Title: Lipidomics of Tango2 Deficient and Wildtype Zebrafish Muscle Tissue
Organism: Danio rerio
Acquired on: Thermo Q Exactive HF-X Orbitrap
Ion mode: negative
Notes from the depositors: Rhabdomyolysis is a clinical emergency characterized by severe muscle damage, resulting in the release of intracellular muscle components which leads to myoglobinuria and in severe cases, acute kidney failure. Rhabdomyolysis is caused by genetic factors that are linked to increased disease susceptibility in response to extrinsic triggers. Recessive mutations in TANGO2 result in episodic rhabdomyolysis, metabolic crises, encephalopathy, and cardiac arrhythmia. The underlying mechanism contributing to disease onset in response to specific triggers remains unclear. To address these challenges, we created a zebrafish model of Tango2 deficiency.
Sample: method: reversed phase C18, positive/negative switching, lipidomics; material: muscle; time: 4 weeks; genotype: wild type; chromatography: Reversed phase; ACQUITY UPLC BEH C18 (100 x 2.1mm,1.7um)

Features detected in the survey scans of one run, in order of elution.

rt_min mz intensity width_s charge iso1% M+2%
9.41 1650.105 6.9e5 18 1 93 -
9.41 843.066 6.2e5 44 - - -
9.41 606.556 5.4e5 20 - - -
9.41 695.467 5.0e5 5 - - -
9.41 1677.113 4.8e5 9 - - -
9.41 1531.063 4.7e5 11 - - -
9.41 1624.095 4.4e5 9 1 114 -
9.41 281.249 4.3e5 9 - - -
9.43 868.536 1.5e6 8 1 45 -
9.43 1465.974 7.6e5 126 - - -
9.43 826.128 5.3e5 9 - - -
9.43 940.540 5.0e5 9 - - -
9.43 1014.502 4.5e5 7 - - -
9.43 236.996 4.2e5 20 - - -
9.46 1492.045 1.2e6 7 1 95 56
9.46 894.548 1.2e6 13 - - -
9.46 842.575 8.5e5 8 - - -
9.46 724.530 4.5e5 7 - - -
9.48 784.551 1.1e6 9 - - -
9.48 605.553 8.3e5 29 - - -
9.48 706.484 7.6e5 9 - - -
9.48 844.556 7.4e5 12 - - -
9.48 216.983 7.2e5 40 - - -
9.48 681.046 3.7e5 11 - - -
9.50 746.511 1.4e6 7 - - -
9.50 383.354 1.3e6 9 - - -
9.50 862.602 1.1e6 13 - - -
9.50 864.575 9.5e5 13 - - -
9.50 830.498 8.6e5 7 - - -
9.50 810.568 5.7e5 7 - - -
9.52 812.524 1.4e6 5 - - -
9.52 391.000 4.3e5 84 - - -
9.56 619.569 1.5e6 14 1 36 -
9.56 747.499 1.4e6 7 - - -
9.56 1750.162 1.2e6 5 1 122 -
9.56 480.310 7.9e5 7 - - -
9.56 1598.096 7.0e5 21 - - -
9.56 651.056 4.1e5 13 - - -
9.59 719.467 6.6e5 8 - - -
9.59 347.012 5.9e5 65 - - -
9.61 902.581 1.4e6 7 - - -
9.61 1666.145 1.2e6 6 1 102 -
9.61 1724.113 1.1e6 7 1 115 -
9.61 1037.497 1.0e6 9 - - -
9.61 1623.126 9.8e5 17 - - -
9.61 965.544 6.3e5 8 - - -
9.61 460.155 3.8e5 9 - - -
9.63 1700.132 5.4e5 12 - - -
9.63 663.595 5.4e5 10 - - -
9.63 855.587 4.7e5 13 - - -
9.65 694.484 1.4e6 6 - - -
9.65 1670.137 8.5e5 13 1 128 -
9.65 677.610 8.4e5 31 - - -
9.67 847.538 1.5e6 14 1 45 -
9.67 893.570 1.4e6 12 - - -
9.67 293.180 1.3e6 8 - - -
9.67 721.586 1.1e6 6 - - -
9.67 353.201 1.1e6 6 - - -
9.67 397.227 9.6e5 6 - - -
9.67 844.545 9.1e5 12 - - -
9.67 928.603 8.3e5 5 - - -
9.67 786.569 8.0e5 5 - - -
9.67 699.619 7.9e5 6 - - -
9.67 715.615 7.7e5 8 - - -
9.67 623.563 6.4e5 13 - - -
9.67 944.564 6.0e5 8 - - -
9.67 693.606 5.7e5 9 - - -
9.69 796.530 1.6e6 6 - - -
9.69 716.570 1.5e6 5 - - -
9.69 309.175 1.2e6 6 - - -
9.69 651.595 9.1e5 5 - - -
9.71 867.412 1.3e6 5 - - -
9.71 762.603 7.9e5 5 - - -
9.74 835.473 1.6e6 6 - - -
9.74 808.539 1.2e6 5 - - -
9.74 807.503 9.1e5 21 - - -
9.74 1511.114 7.3e5 9 - - -
9.74 488.186 5.0e5 10 - - -
9.78 1504.066 1.5e6 5 1 70 59
9.78 1530.081 1.1e6 6 - - -
9.78 1556.080 8.9e5 6 1 71 -
9.78 703.513 6.5e5 6 - - -
9.80 860.584 1.4e6 5 - - -
9.80 563.543 1.3e6 9 1 55 -
9.80 975.461 9.2e5 9 1 59 -
9.80 784.553 5.6e5 8 - - -
9.82 856.515 1.5e6 10 - - -
9.82 949.443 1.5e6 6 1 69 -
9.82 862.437 1.3e6 5 - - -
9.82 746.580 1.2e6 8 - - -
9.82 759.520 1.1e6 11 - - -
9.82 935.570 1.1e6 4 - - -
9.82 946.622 9.7e5 5 - - -
9.82 709.649 7.2e5 13 - - -
9.84 700.495 1.4e6 12 1 34 -
9.84 554.480 1.4e6 5 - - -
9.84 508.474 1.3e6 6 - - -
9.84 758.516 9.7e5 10 - - -
9.84 821.080 6.1e5 17 - - -
9.84 478.295 5.5e5 12 - - -
9.86 870.589 1.5e6 9 1 34 -
9.86 844.581 1.3e6 14 - - -
9.86 862.609 1.2e6 18 1 60 -
9.86 821.521 7.3e5 15 - - -
9.86 854.546 7.3e5 8 - - -
9.86 306.999 6.5e5 12 - - -
9.86 347.012 4.4e5 13 - - -
9.89 1672.159 1.2e6 6 1 94 81
9.89 1685.165 1.1e6 6 - - -
9.89 1508.094 1.0e6 9 - - -
9.89 1661.162 9.6e5 6 - - -
9.89 819.539 8.3e5 9 - - -
9.91 1451.144 1.4e6 5 - - -
9.91 1480.124 1.3e6 5 - - -
9.91 1531.141 1.1e6 5 - - -
9.91 1557.150 1.0e6 5 - - -
9.91 843.555 9.0e5 8 - - -
9.91 223.028 5.8e5 31 - - -
9.93 737.541 1.1e6 6 - - -
9.93 1514.191 9.7e5 5 - - -
9.93 593.554 9.7e5 5 - - -
9.93 848.585 7.9e5 10 - - -
9.93 1527.171 7.3e5 6 - - -
9.95 1044.860 1.3e6 10 1 71 -
9.95 726.547 1.2e6 13 - - -
9.95 1478.066 9.2e5 10 - - -
9.97 1505.136 1.5e6 8 1 109 -
9.97 997.872 9.8e5 13 1 78 -
10.01 255.233 1.2e6 9 - - -
10.01 699.499 1.1e6 5 - - -
10.01 1628.114 1.1e6 6 1 89 -
10.01 570.512 1.0e6 5 - - -
10.01 1565.966 8.2e5 109 - - -
10.01 873.553 7.5e5 10 - - -
10.01 1465.975 6.4e5 43 - - -
10.01 1603.121 5.3e5 8 1 124 -
10.04 845.569 1.4e6 5 1 45 -
10.04 1577.120 1.3e6 8 - - -
10.04 744.492 1.2e6 8 - - -
10.04 480.310 9.1e5 8 - - -
10.04 989.496 8.6e5 6 - - -
10.04 916.540 7.6e5 6 - - -
10.04 770.507 7.5e5 5 - - -
10.06 836.540 1.5e6 8 1 49 -
10.06 782.536 1.4e6 11 1 64 -
10.06 683.048 6.2e5 10 - - -
10.08 1595.154 1.1e6 10 - - -
10.08 723.520 1.1e6 9 - - -
10.08 814.566 1.0e6 8 - - -
10.08 896.565 9.8e5 10 - - -
10.08 649.615 8.2e5 14 - - -
10.08 306.999 6.2e5 37 - - -
10.10 1621.167 1.5e6 8 - - -
10.10 281.249 1.0e6 12 - - -
10.10 696.500 1.0e6 8 - - -
10.10 303.233 9.3e5 9 - - -
10.10 708.501 8.2e5 6 - - -
10.10 1472.078 6.5e5 10 - - -
10.10 844.513 6.2e5 5 - - -
10.12 807.576 1.1e6 8 - - -
10.12 1639.171 9.2e5 22 - - -
10.12 1568.112 9.2e5 10 - - -
10.12 807.504 7.0e5 6 - - -
10.14 868.605 1.4e6 6 - - -
10.14 1645.166 1.1e6 5 - - -
10.14 1647.178 5.5e5 6 - - -
10.14 733.560 4.9e5 5 - - -
10.14 451.018 4.1e5 7 - - -
10.14 488.187 3.5e5 5 - - -
10.16 922.622 1.2e6 6 - - -
10.16 920.568 1.2e6 6 1 51 -
10.16 863.513 9.8e5 25 - - -
10.16 690.508 5.7e5 10 - - -
10.16 329.249 4.3e5 5 - - -
10.18 842.547 1.6e6 6 1 72 -
10.18 1688.183 1.3e6 6 - - -
10.18 869.568 1.2e6 5 - - -
10.18 1686.173 1.1e6 5 - - -
10.20 1505.086 1.4e6 5 - - -
10.20 1504.080 9.4e5 6 - - -
10.23 814.503 1.6e6 7 1 50 -
10.23 327.233 1.4e6 9 - - -
10.23 436.284 1.3e6 9 - - -
10.23 647.601 1.0e6 23 - - -
10.23 590.494 8.3e5 6 - - -
10.23 846.570 5.8e5 11 - - -
10.25 1521.062 1.2e6 5 - - -
10.25 1277.058 1.1e6 5 - - -
10.25 559.037 7.2e5 58 - - -
10.25 293.179 6.8e5 33 - - -
10.27 736.581 1.4e6 9 - - -
10.27 1529.136 1.1e6 5 - - -
10.27 1517.144 1.1e6 9 - - -
10.27 844.515 1.0e6 6 - - -
10.27 848.585 9.9e5 11 - - -
10.27 782.499 8.8e5 15 - - -
10.27 564.506 7.8e5 6 - - -
10.27 800.551 6.5e5 28 - - -
10.27 840.523 6.1e5 6 - - -
10.27 462.300 6.1e5 10 - - -
10.27 325.185 6.0e5 9 - - -
10.27 229.009 5.6e5 24 - - -
10.27 1546.116 4.7e5 10 - - -
10.29 674.457 1.4e6 5 - - -
10.29 279.233 1.0e6 10 - - -
10.29 1543.171 7.6e5 5 - - -
10.29 522.491 7.0e5 14 - - -
10.29 203.032 6.4e5 21 - - -
10.31 808.515 1.5e6 22 1 67 -
10.31 497.507 1.3e6 8 - - -
10.31 1484.087 9.4e5 6 - - -
10.31 807.552 8.1e5 8 - - -
10.31 654.401 8.1e5 9 - - -
10.31 681.047 6.0e5 20 - - -
10.31 665.611 5.6e5 15 - - -
10.31 236.996 4.6e5 29 - - -
10.33 648.604 5.2e5 9 - - -
10.35 798.569 1.1e6 5 - - -
10.35 1482.113 9.3e5 13 - - -
10.35 301.217 8.0e5 5 - - -
10.35 888.065 5.3e5 6 - - -
10.37 951.460 1.3e6 8 1 66 -
10.37 1533.100 8.7e5 5 - - -
10.37 1571.129 5.7e5 8 - - -
10.37 849.553 4.8e5 13 - - -
10.37 676.529 4.7e5 6 - - -
10.40 661.617 1.6e6 10 1 41 -
10.40 824.585 1.4e6 10 1 63 -
10.40 762.570 1.0e6 14 1 71 -
10.40 1606.127 5.8e5 8 - - -
10.40 488.187 5.4e5 30 - - -
10.40 663.630 5.0e5 9 - - -
10.42 725.644 8.5e5 25 - - -
10.42 1065.530 8.1e5 5 1 65 -
10.42 329.249 7.8e5 9 - - -
10.42 1668.128 7.8e5 6 - - -
10.42 539.788 3.7e5 15 - - -
10.42 521.022 3.6e5 10 - - -
10.44 1689.196 1.3e6 6 - - -
10.44 1700.189 9.5e5 5 1 91 88
10.44 1676.191 8.0e5 8 1 91 -
10.44 679.627 6.3e5 6 - - -
10.44 411.385 5.1e5 8 - - -
10.44 347.012 4.9e5 28 - - -
10.44 367.018 4.1e5 14 - - -
10.46 1481.136 1.6e6 6 - - -
10.46 930.613 1.1e6 8 - - -
10.46 700.576 1.0e6 6 - - -
10.46 1638.170 9.4e5 6 - - -
10.46 746.580 8.8e5 6 - - -
10.46 822.530 8.2e5 17 - - -
10.46 1608.139 6.4e5 6 1 91 -
10.46 896.491 5.4e5 6 - - -
10.46 223.028 5.3e5 18 - - -
10.46 812.545 4.7e5 9 - - -
10.46 471.025 3.8e5 13 - - -
10.46 218.980 3.3e5 8 - - -
10.48 1594.125 1.5e6 6 1 117 99
10.48 820.517 1.4e6 45 1 49 -
10.48 1556.109 1.2e6 6 - - -
10.48 288.293 1.0e6 8 - - -
10.48 676.495 8.3e5 15 - - -
10.48 1471.097 7.8e5 5 - - -
10.48 799.556 6.4e5 8 - - -
10.48 1559.124 6.4e5 27 - - -
10.48 784.517 6.1e5 23 - - -
10.48 216.983 5.5e5 18 - - -
10.48 1109.738 4.6e5 12 - - -
10.48 651.057 3.9e5 15 - - -
10.50 1443.120 1.2e6 5 1 59 -
10.50 837.547 9.9e5 14 - - -
10.50 1474.087 8.9e5 9 1 106 -
10.50 871.574 8.3e5 12 - - -
10.50 1463.091 7.4e5 8 - - -
10.50 1469.131 7.0e5 6 - - -
10.50 604.510 6.8e5 5 - - -
10.50 303.233 5.6e5 5 - - -
10.50 440.997 3.2e5 13 - - -
10.52 614.539 1.3e6 8 1 39 -
10.52 747.499 1.2e6 10 - - -
10.52 729.566 1.1e6 6 - - -
10.52 703.577 6.9e5 13 - - -
10.52 1500.106 6.8e5 8 1 92 77
10.52 795.081 6.4e5 31 - - -
10.52 1486.094 5.9e5 5 - - -
10.54 863.533 1.2e6 19 - - -
10.54 892.611 1.1e6 26 1 69 -
10.54 672.499 8.3e5 7 - - -
10.54 736.531 6.0e5 6 - - -
10.57 609.035 5.0e5 22 - - -
10.61 977.476 1.6e6 6 - - -
10.61 751.545 1.1e6 13 - - -
10.61 936.471 8.6e5 7 - - -
10.61 852.099 6.4e5 9 - - -
10.63 1520.109 1.5e6 8 1 104 -
10.63 701.515 1.4e6 6 - - -
10.63 283.264 1.3e6 6 - - -
10.63 1494.095 1.2e6 12 - - -
10.63 787.551 9.0e5 5 - - -
10.63 886.601 7.8e5 6 - - -
10.65 804.996 1.6e6 10 - - -
10.65 768.534 1.5e6 6 - - -
10.65 790.951 1.5e6 5 - - -
10.65 846.551 1.1e6 5 - - -
10.65 890.467 1.1e6 6 - - -
10.65 286.993 7.7e5 12 - - -
10.67 991.515 1.5e6 9 - - -
10.67 1588.149 1.3e6 9 1 115 -
10.67 605.590 1.2e6 9 - - -
10.67 862.627 9.6e5 10 - - -
10.67 462.300 8.8e5 10 - - -
10.70 1640.189 1.2e6 12 1 111 -
10.70 673.484 9.5e5 13 - - -
10.70 918.559 9.1e5 6 - - -
10.70 1488.106 9.0e5 12 - - -
10.70 869.613 7.9e5 32 - - -
10.70 651.057 7.8e5 10 - - -
10.72 1504.135 1.4e6 6 - - -
10.72 1581.146 9.3e5 9 - - -
10.72 1607.152 8.7e5 12 - - -
10.72 699.498 7.0e5 13 - - -
10.74 1549.159 8.8e5 6 - - -
10.76 280.265 8.3e5 5 - - -
10.78 1544.134 1.2e6 5 1 89 -
10.80 1596.162 1.3e6 8 1 112 -
10.80 1642.201 1.2e6 10 1 84 -
10.80 1560.139 1.1e6 5 - - -
10.80 747.499 1.1e6 26 - - -
10.80 826.601 8.6e5 5 - - -
10.80 349.275 6.3e5 6 - - -
10.80 592.577 5.9e5 12 - - -
10.80 329.249 4.7e5 9 - - -
10.82 898.581 1.5e6 8 1 67 -
10.82 1123.752 1.1e6 8 - - -
10.82 886.623 9.1e5 13 - - -
10.82 816.580 7.5e5 13 - - -
10.82 823.572 6.9e5 9 - - -
10.82 803.568 5.7e5 14 - - -
10.85 1476.107 9.4e5 10 1 96 -
10.85 1017.529 8.9e5 5 - - -
10.85 461.003 3.3e5 13 - - -
10.87 283.264 9.3e5 12 - - -
10.87 691.663 8.0e5 13 - - -
10.87 648.047 6.8e5 204 - - -
10.87 889.584 6.8e5 14 - - -
10.87 692.667 6.2e5 5 - - -
10.87 914.475 4.6e5 7 - - -
10.87 1765.955 4.6e5 12 - - -
10.89 784.515 1.4e6 9 1 58 -
10.89 725.535 7.0e5 14 - - -
10.89 729.619 6.9e5 16 1 56 -
10.89 1460.078 6.2e5 7 - - -
10.89 911.467 5.4e5 5 - - -
10.91 836.587 1.4e6 10 1 48 -
10.91 782.552 8.8e5 13 - - -
10.91 866.467 8.3e5 5 - - -
10.91 859.623 6.7e5 14 - - -
10.91 269.249 4.1e5 16 - - -
10.93 840.616 1.4e6 7 - - -
10.93 712.532 1.4e6 14 1 29 -
10.93 863.524 1.3e6 22 - - -
10.93 852.617 1.0e6 7 - - -
10.93 1518.141 8.5e5 5 - - -
10.93 1005.528 6.9e5 14 - - -
10.95 535.522 9.9e5 10 - - -
10.95 667.518 6.3e5 16 - - -
10.95 223.028 5.8e5 23 - - -
10.95 621.585 5.4e5 17 - - -
10.95 1630.197 5.1e5 10 1 79 -
10.95 1628.176 4.3e5 7 - - -
10.98 832.511 7.6e5 12 - - -
10.98 726.592 5.5e5 5 - - -
10.98 571.499 4.4e5 16 - - -
10.98 320.997 3.0e5 42 - - -
10.98 216.989 3.0e5 10 - - -
11.00 686.515 1.5e6 13 - - -
11.00 1610.158 1.2e6 6 1 128 89
11.00 586.499 8.8e5 6 1 32 -
11.00 1560.138 7.9e5 6 1 62 76
11.00 610.499 7.3e5 5 - - -
11.00 859.528 5.9e5 9 - - -
11.00 726.545 5.0e5 9 - - -
11.00 852.577 4.5e5 8 - - -
11.00 748.500 4.4e5 25 - - -
11.00 1164.787 3.0e5 8 - - -
11.02 218.896 1.5e6 17 - - -
11.02 961.481 1.4e6 8 1 77 -
11.02 464.315 1.4e6 6 - - -
11.02 1534.122 1.3e6 6 1 96 79
11.02 1520.109 1.2e6 5 1 50 -
11.02 1115.761 1.0e6 6 - - -
11.02 689.648 1.0e6 18 1 48 -
11.02 1586.156 9.4e5 12 1 95 -
11.02 327.233 8.9e5 8 - - -
11.02 1027.870 7.7e5 38 1 80 -
11.02 813.617 7.5e5 8 - - -
11.02 746.614 7.5e5 10 - - -
11.02 725.644 7.4e5 8 - - -
11.02 753.594 6.7e5 6 - - -
11.02 279.233 6.1e5 6 - - -
